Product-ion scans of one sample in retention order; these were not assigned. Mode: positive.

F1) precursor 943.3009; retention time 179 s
120.062 -- 0.18
199.075 -- 0.19
221.075 -- 0.11
251.079 -- 0.30
279.070 -- 0.32
300.103 -- 0.11
318.112 -- 1.00
319.116 -- 0.12
330.125 -- 0.30
348.079 -- 0.15
381.098 -- 0.10
392.132 -- 0.18
461.144 -- 0.29
462.143 -- 0.10
465.156 -- 0.24
477.168 -- 0.11
479.152 -- 0.15
495.122 -- 0.17
580.194 -- 0.11
608.187 -- 0.21
626.195 -- 0.18
943.300 -- 0.15

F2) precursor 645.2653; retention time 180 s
129.081 -- 0.16
147.088 -- 0.23
173.099 -- 0.23
183.082 -- 0.20
200.069 -- 0.21
201.090 -- 0.26
212.067 -- 0.56
229.116 -- 0.29
244.125 -- 1.00
280.118 -- 0.17
296.146 -- 0.33
297.106 -- 0.17
299.120 -- 0.27
313.135 -- 0.19
325.132 -- 0.37
357.189 -- 0.19
453.172 -- 0.15
546.755 -- 0.17
547.252 -- 0.20
609.231 -- 0.16
627.236 -- 0.18
640.332 -- 0.16

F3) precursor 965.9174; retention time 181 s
183.080 -- 0.20
200.067 -- 0.31
201.088 -- 0.47
244.122 -- 1.00
296.144 -- 0.84
314.150 -- 0.40
342.116 -- 0.22
357.185 -- 0.41
385.174 -- 0.61
386.179 -- 0.20
402.199 -- 0.21
453.161 -- 0.26
470.249 -- 0.21
513.212 -- 0.45
524.185 -- 0.20
526.202 -- 0.21
627.234 -- 0.20
708.279 -- 0.23
726.285 -- 0.29
736.305 -- 0.22
839.347 -- 0.40
965.921 -- 0.25

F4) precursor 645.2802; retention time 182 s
129.081 -- 0.18
147.086 -- 0.16
173.096 -- 0.32
200.067 -- 0.23
201.087 -- 0.33
212.065 -- 0.67
226.114 -- 0.16
244.122 -- 1.00
245.125 -- 0.19
280.114 -- 0.17
284.145 -- 0.20
296.144 -- 0.41
299.118 -- 0.22
313.131 -- 0.33
325.129 -- 0.24
357.186 -- 0.26
385.170 -- 0.21
453.168 -- 0.22
524.190 -- 0.21
526.206 -- 0.17
623.239 -- 0.17
640.320 -- 0.23

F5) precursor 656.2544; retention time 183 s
104.045 -- 0.34
120.072 -- 0.81
127.077 -- 0.89
132.092 -- 0.31
143.107 -- 0.40
175.075 -- 1.00
201.109 -- 0.51
202.066 -- 0.65
203.068 -- 0.72
207.095 -- 0.43
214.100 -- 0.31
230.060 -- 0.75
244.147 -- 0.32
246.070 -- 0.29
247.109 -- 0.72
260.086 -- 0.81
327.095 -- 0.30
333.095 -- 0.30
345.167 -- 0.46
349.124 -- 0.63
373.158 -- 0.56
397.177 -- 0.35

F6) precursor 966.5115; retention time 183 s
183.104 -- 0.23
201.107 -- 0.56
212.087 -- 0.20
243.089 -- 0.21
244.145 -- 1.00
296.172 -- 0.78
313.163 -- 0.17
327.179 -- 0.23
342.147 -- 0.30
357.217 -- 0.63
385.210 -- 0.39
386.214 -- 0.19
513.259 -- 0.34
570.277 -- 0.20
623.311 -- 0.25
708.348 -- 0.20
726.360 -- 0.22
736.371 -- 0.19
821.413 -- 0.18
839.430 -- 0.23
840.434 -- 0.19
849.454 -- 0.25

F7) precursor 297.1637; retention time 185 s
91.052 -- 0.12
105.071 -- 0.16
123.118 -- 0.14
127.999 -- 0.14
133.064 -- 0.17
139.000 -- 0.14
140.999 -- 0.15
171.122 -- 0.17
179.994 -- 0.36
181.083 -- 0.15
181.990 -- 0.19
198.004 -- 0.38
205.120 -- 0.13
207.989 -- 0.56
208.994 -- 0.15
223.124 -- 0.16
225.996 -- 0.28
227.002 -- 0.16
237.998 -- 1.00
239.001 -- 0.14
239.994 -- 0.13
256.009 -- 0.21

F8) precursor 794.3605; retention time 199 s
120.081 -- 1.00
121.084 -- 0.12
129.100 -- 0.13
143.118 -- 0.20
148.060 -- 0.42
175.090 -- 0.21
202.077 -- 0.12
212.100 -- 0.12
230.078 -- 0.34
244.165 -- 0.16
246.093 -- 0.10
260.106 -- 0.19
295.129 -- 0.99
296.128 -- 0.16
333.119 -- 0.10
343.161 -- 0.12
345.196 -- 0.13
361.180 -- 0.11
373.192 -- 0.11
476.210 -- 0.12
601.245 -- 0.12
773.352 -- 0.10

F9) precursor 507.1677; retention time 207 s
103.056 -- 0.13
105.068 -- 0.13
129.100 -- 0.11
133.065 -- 0.71
134.068 -- 0.20
139.109 -- 0.11
189.022 -- 0.69
207.033 -- 0.74
208.036 -- 0.11
225.043 -- 1.00
226.045 -- 0.13
243.053 -- 0.68
244.053 -- 0.13
264.037 -- 0.10
282.071 -- 0.12
283.071 -- 0.10
302.144 -- 0.11
325.099 -- 0.10
328.077 -- 0.10
354.048 -- 0.13
357.100 -- 0.19
375.108 -- 0.28

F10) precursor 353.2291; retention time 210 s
95.061 -- 0.13
104.061 -- 0.14
107.088 -- 0.14
114.090 -- 0.21
121.064 -- 0.15
121.103 -- 0.15
173.006 -- 0.14
190.065 -- 0.13
193.084 -- 0.15
197.113 -- 0.29
210.148 -- 0.14
216.976 -- 0.14
217.116 -- 0.13
223.096 -- 0.15
227.114 -- 0.13
263.192 -- 0.16
273.186 -- 0.13
277.143 -- 0.22
295.190 -- 0.29
297.991 -- 0.16
351.216 -- 0.35
353.229 -- 1.00

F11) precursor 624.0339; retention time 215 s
393.969 -- 0.03
413.974 -- 0.02
455.986 -- 0.03
475.993 -- 0.03
477.989 -- 0.04
540.005 -- 0.11
558.016 -- 0.04
622.029 -- 1.00
624.034 -- 0.02

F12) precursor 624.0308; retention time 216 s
331.952 -- 0.02
393.969 -- 0.03
413.976 -- 0.02
415.972 -- 0.02
455.986 -- 0.03
475.991 -- 0.03
477.988 -- 0.06
540.004 -- 0.11
541.009 -- 0.02
558.015 -- 0.04
622.029 -- 1.00
624.031 -- 0.03

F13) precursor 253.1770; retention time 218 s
56.996 -- 0.07
96.079 -- 0.07
98.985 -- 0.07
104.106 -- 0.07
116.934 -- 0.07
117.069 -- 0.07
136.995 -- 0.07
138.063 -- 0.12
141.033 -- 0.07
142.081 -- 0.07
152.038 -- 0.07
156.109 -- 0.07
165.063 -- 0.07
175.133 -- 0.07
183.114 -- 0.07
206.069 -- 0.07
220.102 -- 0.07
224.158 -- 0.07
225.864 -- 0.07
231.908 -- 0.07
245.073 -- 0.07
253.177 -- 1.00

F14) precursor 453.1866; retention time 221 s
104.110 -- 0.09
127.086 -- 0.08
133.073 -- 0.08
145.996 -- 0.08
149.069 -- 0.08
149.128 -- 0.08
174.986 -- 0.08
178.166 -- 0.16
192.095 -- 0.09
199.106 -- 0.08
201.117 -- 0.10
203.101 -- 0.09
209.081 -- 0.09
217.122 -- 0.08
243.095 -- 0.08
247.059 -- 0.08
250.961 -- 0.08
251.119 -- 0.14
295.188 -- 0.12
313.203 -- 0.09
319.056 -- 0.08
453.187 -- 1.00

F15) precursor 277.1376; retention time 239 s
91.054 -- 0.08
95.089 -- 0.09
99.985 -- 0.12
105.072 -- 0.12
107.083 -- 0.12
108.089 -- 0.07
121.097 -- 0.07
125.007 -- 0.07
145.063 -- 0.07
151.017 -- 0.07
155.003 -- 0.07
161.136 -- 0.08
175.039 -- 0.08
179.075 -- 0.07
188.026 -- 0.07
213.929 -- 0.08
218.868 -- 0.07
220.084 -- 0.09
222.109 -- 0.07
233.066 -- 0.08
256.155 -- 0.07
277.135 -- 1.00

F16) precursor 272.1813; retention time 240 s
95.085 -- 0.13
107.082 -- 0.15
109.100 -- 0.38
111.047 -- 0.10
111.080 -- 0.19
123.079 -- 0.14
125.094 -- 0.14
135.080 -- 0.29
135.113 -- 0.11
137.094 -- 0.13
139.075 -- 0.21
149.131 -- 0.29
151.147 -- 0.45
153.086 -- 0.10
167.140 -- 0.19
175.144 -- 0.15
191.138 -- 0.22
193.154 -- 0.13
195.134 -- 1.00
196.136 -- 0.21
199.088 -- 0.11
255.155 -- 0.10

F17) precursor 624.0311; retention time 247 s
331.953 -- 0.03
393.969 -- 0.04
413.974 -- 0.03
415.970 -- 0.02
455.985 -- 0.02
475.995 -- 0.03
477.989 -- 0.04
540.004 -- 0.12
541.005 -- 0.03
558.016 -- 0.05
622.029 -- 1.00
624.032 -- 0.03

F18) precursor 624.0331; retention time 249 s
393.969 -- 0.03
413.977 -- 0.02
415.972 -- 0.02
455.986 -- 0.03
475.994 -- 0.03
477.988 -- 0.06
540.004 -- 0.12
558.015 -- 0.04
622.029 -- 1.00
624.032 -- 0.03

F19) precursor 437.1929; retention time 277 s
93.045 -- 0.05
106.064 -- 0.04
136.064 -- 0.05
142.995 -- 0.05
147.117 -- 0.06
148.992 -- 0.04
152.953 -- 0.04
159.131 -- 0.04
166.070 -- 0.04
177.017 -- 0.04
184.072 -- 0.04
191.014 -- 0.04
209.145 -- 0.04
223.070 -- 0.04
224.033 -- 0.04
239.138 -- 0.04
253.068 -- 0.04
264.100 -- 0.04
297.161 -- 0.05
303.120 -- 0.05
333.239 -- 0.05
437.191 -- 1.00

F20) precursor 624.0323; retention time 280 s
393.970 -- 0.03
455.985 -- 0.03
475.993 -- 0.03
477.988 -- 0.06
540.005 -- 0.12
558.014 -- 0.05
622.029 -- 1.00

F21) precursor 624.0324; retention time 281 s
331.951 -- 0.03
393.970 -- 0.03
415.971 -- 0.02
455.987 -- 0.03
475.992 -- 0.03
477.989 -- 0.06
540.005 -- 0.14
558.016 -- 0.04
622.029 -- 1.00
624.033 -- 0.02

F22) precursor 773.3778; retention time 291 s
175.016 -- 0.07
231.077 -- 0.05
275.068 -- 0.06
331.130 -- 1.00
332.134 -- 0.16
333.137 -- 0.02
387.193 -- 0.63
388.196 -- 0.14
389.198 -- 0.03

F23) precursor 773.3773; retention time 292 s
124.993 -- 0.05
175.014 -- 0.21
184.075 -- 0.04
227.045 -- 0.05
231.080 -- 0.09
275.064 -- 0.04
308.107 -- 0.03
331.130 -- 1.00
332.136 -- 0.17
333.136 -- 0.04
359.219 -- 0.03
387.192 -- 0.51
388.196 -- 0.11
389.201 -- 0.03
390.940 -- 0.03
409.173 -- 0.03
434.029 -- 0.03
437.083 -- 0.03
437.189 -- 0.16
437.268 -- 0.03
438.196 -- 0.04
630.554 -- 0.03

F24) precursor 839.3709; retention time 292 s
79.934 -- 0.03
101.074 -- 0.03
119.086 -- 0.07
120.080 -- 0.03
236.159 -- 0.04
241.075 -- 0.04
264.087 -- 0.04
307.098 -- 0.03
310.143 -- 0.04
409.172 -- 0.07
437.192 -- 0.17
438.196 -- 0.05
452.810 -- 0.03
453.187 -- 1.00
454.189 -- 0.29
455.203 -- 0.06
492.561 -- 0.04
519.300 -- 0.03
528.120 -- 0.03
577.526 -- 0.04
597.319 -- 0.04
606.095 -- 0.04

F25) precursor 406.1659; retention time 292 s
105.051 -- 0.10
133.068 -- 0.15
143.130 -- 0.12
175.016 -- 1.00
184.082 -- 0.12
191.160 -- 0.11
227.044 -- 0.17
231.073 -- 0.13
239.006 -- 0.11
244.084 -- 0.11
247.122 -- 0.10
257.101 -- 0.13
275.069 -- 0.20
276.073 -- 0.10
291.114 -- 0.13
294.038 -- 0.12
305.085 -- 0.14
331.065 -- 0.15
331.128 -- 0.81
332.130 -- 0.41
333.138 -- 0.11
387.192 -- 0.25

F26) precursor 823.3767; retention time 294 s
129.104 -- 0.08
136.078 -- 0.08
208.106 -- 0.07
221.106 -- 0.07
230.126 -- 0.07
356.983 -- 0.08
407.241 -- 0.09
408.254 -- 0.07
409.253 -- 0.08
437.192 -- 1.00
437.274 -- 0.14
438.195 -- 0.24
438.897 -- 0.07
439.200 -- 0.08
454.851 -- 0.08
461.155 -- 0.09
560.219 -- 0.09
567.140 -- 0.07
585.807 -- 0.08
632.854 -- 0.08
700.404 -- 0.09
777.420 -- 0.07

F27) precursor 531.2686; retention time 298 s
91.054 -- 0.02
104.062 -- 0.03
107.084 -- 0.03
118.085 -- 0.09
119.085 -- 1.00
120.088 -- 0.09
129.054 -- 0.02
133.064 -- 0.17
134.067 -- 0.03
135.079 -- 0.16
263.125 -- 0.10
264.128 -- 0.02

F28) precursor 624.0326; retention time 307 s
331.953 -- 0.02
393.970 -- 0.03
413.976 -- 0.03
415.972 -- 0.03
455.988 -- 0.04
475.991 -- 0.04
477.989 -- 0.05
540.005 -- 0.11
541.007 -- 0.02
558.016 -- 0.04
622.029 -- 1.00
624.035 -- 0.03

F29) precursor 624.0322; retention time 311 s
331.952 -- 0.02
393.970 -- 0.04
413.977 -- 0.03
455.985 -- 0.04
475.991 -- 0.03
477.987 -- 0.06
540.005 -- 0.12
558.015 -- 0.04
622.029 -- 1.00
624.033 -- 0.03

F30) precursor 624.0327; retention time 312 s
393.968 -- 0.03
413.975 -- 0.03
415.970 -- 0.03
455.986 -- 0.03
475.990 -- 0.04
477.988 -- 0.06
540.005 -- 0.13
541.006 -- 0.02
558.014 -- 0.05
622.029 -- 1.00
624.034 -- 0.02

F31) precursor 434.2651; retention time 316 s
113.052 -- 0.21
119.087 -- 1.00
122.061 -- 0.22
133.064 -- 0.22
135.082 -- 0.75
136.085 -- 0.20
165.000 -- 0.28
165.037 -- 0.20
184.070 -- 0.46
223.962 -- 0.20
233.795 -- 0.25
243.095 -- 0.21
251.125 -- 0.22
254.193 -- 0.20
259.098 -- 0.25
270.074 -- 0.21
274.918 -- 0.25
277.851 -- 0.21
303.119 -- 0.68
346.230 -- 0.21
360.032 -- 0.22
415.190 -- 0.26

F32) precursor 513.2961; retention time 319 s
104.108 -- 0.35
140.069 -- 0.07
146.981 -- 0.10
158.039 -- 0.06
180.957 -- 0.07
184.073 -- 0.13
198.968 -- 0.05
212.048 -- 0.07
240.101 -- 0.06
258.071 -- 0.04
267.106 -- 0.07
311.189 -- 0.06
311.257 -- 0.22
332.075 -- 0.05
358.171 -- 0.06
447.181 -- 0.07
457.231 -- 1.00
458.237 -- 0.08
476.242 -- 0.10
476.312 -- 0.09
483.755 -- 0.05
513.291 -- 0.06

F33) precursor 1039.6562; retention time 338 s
104.106 -- 0.10
184.071 -- 0.20
502.322 -- 0.05
520.332 -- 1.00
521.335 -- 0.26
522.337 -- 0.04
1039.656 -- 0.12

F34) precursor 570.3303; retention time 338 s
92.059 -- 0.04
98.985 -- 0.04
104.107 -- 0.10
107.091 -- 0.04
124.999 -- 0.06
155.015 -- 0.07
164.843 -- 0.04
166.059 -- 0.05
184.071 -- 1.00
185.072 -- 0.11
256.095 -- 0.06
275.731 -- 0.04
299.109 -- 0.08
308.122 -- 0.05
313.270 -- 0.22
367.171 -- 0.04
388.293 -- 0.04
410.180 -- 0.04
413.209 -- 0.05
428.229 -- 0.04
473.195 -- 0.06
515.256 -- 0.04

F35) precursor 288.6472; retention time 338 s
104.105 -- 0.19
124.998 -- 0.94
130.999 -- 0.15
154.997 -- 0.15
163.013 -- 0.21
170.914 -- 0.15
184.069 -- 1.00
188.922 -- 0.16
196.925 -- 0.42
199.934 -- 0.16
206.921 -- 0.22
209.932 -- 0.15
214.937 -- 0.29
222.940 -- 0.17
223.996 -- 0.18
237.988 -- 0.46
240.094 -- 0.27
241.991 -- 0.18
252.950 -- 0.33
255.000 -- 0.14
255.999 -- 0.45
282.011 -- 0.17

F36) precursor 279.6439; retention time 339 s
104.106 -- 0.56
105.111 -- 0.10
112.990 -- 0.36
118.919 -- 0.33
125.000 -- 0.27
135.921 -- 0.10
136.930 -- 0.55
139.030 -- 0.09
154.941 -- 0.23
162.945 -- 0.46
163.952 -- 0.09
166.061 -- 0.11
172.950 -- 0.07
180.954 -- 0.44
181.023 -- 0.10
184.070 -- 1.00
192.956 -- 0.10
198.965 -- 0.21
210.965 -- 0.12
216.976 -- 0.12
228.978 -- 0.11
240.094 -- 0.12

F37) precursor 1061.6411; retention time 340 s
104.106 -- 0.32
105.110 -- 0.03
184.071 -- 0.08
483.242 -- 0.40
484.245 -- 0.10
485.247 -- 0.02
520.332 -- 0.09
521.340 -- 0.03
534.351 -- 0.03
539.307 -- 0.04
542.314 -- 1.00
543.319 -- 0.24
544.322 -- 0.05
1061.638 -- 0.12

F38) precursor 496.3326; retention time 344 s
124.998 -- 0.12
184.072 -- 1.00
185.073 -- 0.10
186.074 -- 0.02
313.267 -- 0.06

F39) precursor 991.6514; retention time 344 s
184.070 -- 1.00
185.073 -- 0.05
478.317 -- 0.03
496.329 -- 0.47
497.331 -- 0.11
498.336 -- 0.02
991.650 -- 0.08

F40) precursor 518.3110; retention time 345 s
104.105 -- 0.19
109.098 -- 0.03
124.999 -- 0.07
146.979 -- 0.39
166.061 -- 0.04
184.070 -- 1.00
185.073 -- 0.05
257.243 -- 0.03
258.103 -- 0.03
313.267 -- 0.31
314.270 -- 0.09
337.267 -- 0.04
459.237 -- 0.21
460.241 -- 0.05
473.184 -- 0.02
502.320 -- 0.05
518.311 -- 0.06

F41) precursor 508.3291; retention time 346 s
95.085 -- 0.04
98.983 -- 0.08
104.106 -- 0.20
107.084 -- 0.04
109.099 -- 0.03
123.114 -- 0.03
124.998 -- 0.09
135.113 -- 0.03
140.064 -- 0.03
155.006 -- 0.15
173.018 -- 0.06
184.070 -- 1.00
185.071 -- 0.07
245.221 -- 0.04
247.053 -- 0.03
263.231 -- 0.05
264.230 -- 0.03
325.266 -- 0.08
337.266 -- 0.75
338.269 -- 0.22
490.318 -- 0.05
508.327 -- 0.12

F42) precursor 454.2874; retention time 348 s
155.009 -- 0.04
173.018 -- 0.02
239.234 -- 0.03
282.275 -- 0.15
283.278 -- 0.03
313.270 -- 1.00
314.273 -- 0.16

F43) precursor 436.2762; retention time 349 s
109.098 -- 0.06
112.087 -- 0.06
123.037 -- 0.07
133.056 -- 0.07
138.092 -- 0.09
180.915 -- 0.07
192.868 -- 0.06
193.047 -- 0.06
201.165 -- 0.07
214.029 -- 0.06
218.975 -- 0.08
224.980 -- 0.08
225.082 -- 0.07
282.259 -- 0.09
290.243 -- 0.06
328.012 -- 0.06
361.239 -- 0.06
376.243 -- 0.06
393.176 -- 1.00
393.234 -- 0.11
394.178 -- 0.23
395.175 -- 0.13

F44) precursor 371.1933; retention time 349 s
147.114 -- 0.04
175.013 -- 1.00
176.017 -- 0.10
177.025 -- 0.03
187.013 -- 0.03
193.024 -- 0.03
229.060 -- 0.05
231.074 -- 0.19
241.058 -- 0.03
259.069 -- 0.16
260.070 -- 0.03
315.132 -- 0.42
316.134 -- 0.06

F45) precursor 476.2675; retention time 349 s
120.966 -- 0.04
136.930 -- 0.05
145.999 -- 0.06
192.956 -- 0.04
194.999 -- 0.17
252.914 -- 0.04
290.930 -- 0.05
308.941 -- 0.08
313.269 -- 0.45
314.273 -- 0.12
337.267 -- 0.04
353.261 -- 0.06
364.965 -- 0.05
415.217 -- 0.15
416.224 -- 0.04
431.179 -- 0.05
433.227 -- 1.00
434.228 -- 0.17
435.234 -- 0.05
449.190 -- 0.12
467.202 -- 0.07
476.265 -- 0.07

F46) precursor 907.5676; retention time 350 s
216.060 -- 0.05
282.275 -- 0.06
313.270 -- 1.00
314.273 -- 0.16
315.276 -- 0.02
393.234 -- 0.08
436.277 -- 0.26
437.279 -- 0.06
454.288 -- 0.98
455.290 -- 0.21
456.291 -- 0.03

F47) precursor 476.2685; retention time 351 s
120.965 -- 0.06
136.928 -- 0.09
145.996 -- 0.05
154.940 -- 0.04
176.990 -- 0.07
192.955 -- 0.06
195.001 -- 0.14
290.930 -- 0.06
308.941 -- 0.06
313.269 -- 0.54
314.273 -- 0.11
337.270 -- 0.05
353.262 -- 0.06
364.963 -- 0.04
415.216 -- 0.16
416.218 -- 0.04
431.180 -- 0.05
433.226 -- 1.00
434.228 -- 0.31
449.194 -- 0.08
467.201 -- 0.05
476.268 -- 0.10

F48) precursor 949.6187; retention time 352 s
104.107 -- 0.09
184.073 -- 0.22
478.325 -- 0.04
496.338 -- 1.00
497.340 -- 0.24
498.342 -- 0.05

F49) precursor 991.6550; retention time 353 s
104.106 -- 0.36
105.109 -- 0.02
184.071 -- 0.54
185.073 -- 0.04
258.105 -- 0.03
313.267 -- 0.02
478.319 -- 0.28
479.322 -- 0.05
496.333 -- 1.00
497.064 -- 0.07
497.334 -- 0.91
498.335 -- 0.17
510.344 -- 0.05
599.425 -- 0.05
991.652 -- 0.36

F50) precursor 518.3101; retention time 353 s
104.106 -- 0.31
146.979 -- 0.20
184.070 -- 0.04
313.266 -- 0.20
314.270 -- 0.05
459.238 -- 1.00
460.241 -- 0.20
461.243 -- 0.04
478.318 -- 0.03
518.310 -- 0.14

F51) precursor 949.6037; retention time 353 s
104.105 -- 0.14
184.069 -- 0.25
185.072 -- 0.02
478.317 -- 0.05
496.329 -- 1.00
497.331 -- 0.27
498.334 -- 0.04

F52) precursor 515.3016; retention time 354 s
104.105 -- 0.34
105.109 -- 0.02
146.979 -- 0.16
162.943 -- 0.04
180.953 -- 0.04
184.069 -- 0.04
198.963 -- 0.02
240.093 -- 0.02
313.267 -- 0.28
314.270 -- 0.02
415.211 -- 0.03
449.187 -- 0.02
459.238 -- 1.00
460.241 -- 0.10
478.318 -- 0.06
479.323 -- 0.02
485.766 -- 0.02
515.300 -- 0.02

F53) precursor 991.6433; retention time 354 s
104.105 -- 0.42
105.108 -- 0.04
184.069 -- 0.67
185.071 -- 0.06
258.102 -- 0.04
313.263 -- 0.03
478.314 -- 0.35
479.317 -- 0.08
496.328 -- 1.00
497.061 -- 0.14
497.329 -- 0.97
498.329 -- 0.21
510.339 -- 0.07
599.419 -- 0.06
600.422 -- 0.02
991.640 -- 0.41

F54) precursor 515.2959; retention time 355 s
104.104 -- 0.33
146.977 -- 0.17
162.942 -- 0.04
180.951 -- 0.02
184.067 -- 0.04
313.263 -- 0.20
314.266 -- 0.03
415.206 -- 0.02
459.233 -- 1.00
460.235 -- 0.07
478.242 -- 0.02
478.312 -- 0.09
479.315 -- 0.03
515.295 -- 0.02

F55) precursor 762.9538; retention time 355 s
104.104 -- 1.00
105.108 -- 0.06
184.068 -- 0.53
185.071 -- 0.07
240.091 -- 0.06
313.263 -- 0.12
459.235 -- 0.24
460.237 -- 0.05
478.242 -- 0.04
478.312 -- 0.22
479.314 -- 0.04
485.759 -- 0.11
486.260 -- 0.05
496.320 -- 0.08
515.297 -- 0.33
515.798 -- 0.13
516.299 -- 0.05
518.304 -- 0.19
519.310 -- 0.05
534.266 -- 0.04
658.258 -- 0.04
762.950 -- 0.11

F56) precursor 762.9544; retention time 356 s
104.104 -- 0.78
105.108 -- 0.06
124.995 -- 0.05
184.067 -- 1.00
185.071 -- 0.06
313.263 -- 0.13
459.232 -- 0.29
460.234 -- 0.10
478.313 -- 0.19
485.757 -- 0.09
496.322 -- 0.08
497.323 -- 0.04
510.338 -- 0.05
515.296 -- 0.27
515.797 -- 0.18
516.295 -- 0.05
516.801 -- 0.04
518.304 -- 0.24
519.305 -- 0.07
534.270 -- 0.05
760.560 -- 0.04
762.957 -- 0.05

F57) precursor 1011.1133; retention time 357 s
104.105 -- 0.35
184.069 -- 0.03
459.232 -- 0.36
460.235 -- 0.06
496.322 -- 0.10
497.326 -- 0.02
510.337 -- 0.03
511.344 -- 0.03
515.291 -- 0.02
518.304 -- 1.00
519.306 -- 0.18
520.307 -- 0.05
762.951 -- 0.03
763.459 -- 0.03
1011.125 -- 0.02

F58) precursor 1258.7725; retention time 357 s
104.104 -- 0.98
146.978 -- 0.10
184.068 -- 0.66
459.229 -- 0.32
460.239 -- 0.12
478.315 -- 0.11
496.322 -- 1.00
497.324 -- 0.33
498.329 -- 0.10
510.340 -- 0.19
515.296 -- 0.21
518.304 -- 0.82
519.307 -- 0.31
520.307 -- 0.11
760.554 -- 0.19
761.575 -- 0.13
1010.611 -- 0.21
1011.118 -- 0.14
1012.109 -- 0.12
1013.621 -- 0.18
1045.565 -- 0.10
1256.895 -- 0.12

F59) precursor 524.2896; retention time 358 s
95.085 -- 0.04
98.984 -- 0.07
104.106 -- 0.04
106.049 -- 0.03
124.999 -- 0.03
135.115 -- 0.03
149.129 -- 0.03
151.144 -- 0.02
155.008 -- 0.20
173.018 -- 0.13
184.070 -- 0.72
185.073 -- 0.07
247.238 -- 0.03
260.050 -- 0.03
265.248 -- 0.11
266.251 -- 0.03
339.283 -- 1.00
340.287 -- 0.26
341.288 -- 0.03
352.279 -- 0.11
353.283 -- 0.02
419.249 -- 0.04

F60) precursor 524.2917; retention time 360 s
98.984 -- 0.04
124.999 -- 0.06
155.009 -- 0.11
173.019 -- 0.05
184.072 -- 1.00
185.074 -- 0.07
247.238 -- 0.02
265.249 -- 0.05
339.285 -- 0.44
340.288 -- 0.10
352.280 -- 0.06

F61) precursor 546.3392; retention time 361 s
104.105 -- 0.17
124.996 -- 0.06
146.978 -- 0.08
166.057 -- 0.03
184.068 -- 1.00
185.072 -- 0.06
258.102 -- 0.03
339.279 -- 0.06
485.250 -- 0.04
528.331 -- 0.05
546.339 -- 0.18

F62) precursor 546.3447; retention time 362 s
104.106 -- 0.15
124.997 -- 0.06
146.979 -- 0.21
166.062 -- 0.02
184.070 -- 1.00
185.073 -- 0.06
258.105 -- 0.04
339.283 -- 0.18
340.285 -- 0.06
363.282 -- 0.03
364.286 -- 0.02
485.255 -- 0.11
486.255 -- 0.04
528.331 -- 0.05
529.333 -- 0.02
544.324 -- 0.07
546.345 -- 0.07

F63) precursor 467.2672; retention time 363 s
98.983 -- 0.08
108.076 -- 0.06
111.116 -- 0.07
143.878 -- 0.06
149.072 -- 0.07
155.006 -- 0.37
176.969 -- 0.06
179.103 -- 0.10
184.067 -- 0.17
211.035 -- 0.06
229.050 -- 0.07
235.165 -- 1.00
236.165 -- 0.10
237.786 -- 0.07
257.250 -- 0.06
290.021 -- 0.07
296.896 -- 0.08
309.959 -- 0.08
312.836 -- 0.07
313.267 -- 0.27
325.262 -- 0.07
413.802 -- 0.07

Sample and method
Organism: Homo sapiens
MS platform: maXis
Preparation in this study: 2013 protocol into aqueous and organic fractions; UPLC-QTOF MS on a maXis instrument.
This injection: method: organic extract, maXis; material: gastrointestinal mucosal biopsy or stool
Project: Human dataset
